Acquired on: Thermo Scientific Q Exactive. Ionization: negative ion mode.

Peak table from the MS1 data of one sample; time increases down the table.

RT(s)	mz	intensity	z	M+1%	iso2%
825	356.977	6.3e4	-	-	-
825	246.047	4.6e4	-	-	-
825	75.029	4.1e4	-	-	-
827	237.953	4.0e5	-	-	-
827	118.927	3.4e5	-	-	-
827	77.015	2.0e5	-	-	-
827	176.895	1.4e5	-	-	-
827	350.860	1.4e5	-	-	-
827	127.040	3.8e4	-	-	-
828	196.902	4.1e5	-	-	-
828	161.913	3.1e5	-	-	-
828	196.904	2.5e5	-	-	-
828	203.023	2.5e5	-	-	-
828	270.888	1.4e5	-	-	-
828	238.891	1.2e5	-	-	-
828	193.911	1.1e5	-	-	-
828	200.945	7.9e4	-	-	-
828	177.903	7.6e4	-	-	-
828	112.937	5.6e4	-	-	-
828	219.942	5.0e4	-	-	-
828	299.970	5.0e4	-	-	-
828	162.913	3.6e4	-	-	-
830	132.900	3.9e5	-	-	-
830	88.988	3.2e5	-	-	-
830	254.949	2.3e5	-	-	-
830	178.963	1.8e5	-	-	-
830	85.999	1.3e5	-	-	-
830	100.926	9.7e4	-	-	-
830	203.869	9.4e4	-	-	-
830	227.830	8.9e4	-	-	-
830	352.823	6.8e4	-	-	-
830	386.003	5.9e4	-	-	-
830	276.918	5.0e4	-	-	-
830	224.835	4.2e4	-	-	-
830	158.009	3.9e4	-	-	-
830	152.917	3.7e4	-	-	-
830	187.905	3.6e4	-	-	-
831	257.845	4.0e5	-	-	-
831	143.915	3.5e5	-	-	-
831	330.842	2.9e5	-	-	-
831	276.842	2.8e5	-	-	-
831	254.894	2.7e5	-	-	-
831	314.877	2.6e5	-	-	-
831	92.975	2.4e5	-	-	-
831	198.881	2.2e5	-	-	-
831	292.895	2.1e5	-	-	-
831	274.862	1.7e5	-	-	-
831	118.942	1.6e5	-	-	-
831	236.883	1.6e5	-	-	-
831	198.883	1.4e5	-	-	-
831	178.950	1.0e5	-	-	-
831	118.932	9.4e4	-	-	-
831	176.933	9.1e4	-	-	-
831	450.791	8.0e4	-	-	-
831	314.864	7.6e4	-	-	-
831	138.890	7.0e4	-	-	-
831	98.924	6.8e4	-	-	-
831	434.825	6.0e4	-	-	-
831	171.910	5.2e4	-	-	-
831	229.009	4.2e4	-	-	-
832	336.859	2.1e5	-	-	-
832	176.917	2.0e5	-	-	-
832	175.937	1.9e5	-	-	-
832	180.882	1.5e5	-	-	-
832	261.837	1.1e5	-	-	-
832	198.919	6.2e4	-	-	-
832	232.874	5.3e4	-	-	-
832	332.837	4.9e4	-	-	-
832	180.890	4.8e4	-	-	-
832	492.879	4.8e4	-	-	-
832	198.927	4.4e4	-	-	-
832	318.149	4.3e4	-	-	-
834	195.013	2.1e5	-	-	-
834	320.827	1.2e5	-	-	-
834	156.926	1.2e5	-	-	-
834	218.905	1.2e5	-	-	-
834	134.844	1.1e5	-	-	-
834	196.797	5.8e4	-	-	-
834	456.807	5.7e4	-	-	-
834	319.828	5.2e4	-	-	-
834	98.987	4.5e4	-	-	-
834	176.941	4.4e4	-	-	-
834	409.000	4.3e4	-	-	-
834	528.949	4.3e4	-	-	-
834	196.972	4.0e4	-	-	-
835	254.910	1.7e5	-	-	-
835	116.888	1.6e5	-	-	-
835	166.014	1.6e5	-	-	-
835	318.827	1.0e5	-	-	-
835	317.828	8.6e4	-	-	-
835	314.829	7.3e4	-	-	-
835	112.040	6.0e4	-	-	-
835	322.829	5.3e4	-	-	-
835	316.827	5.1e4	-	-	-
835	276.931	4.9e4	-	-	-
835	350.172	4.6e4	-	-	-
837	196.902	4.0e5	-	-	-
837	237.953	3.8e5	1	8	-
837	232.883	2.4e5	-	-	-
837	240.871	2.3e5	-	-	-
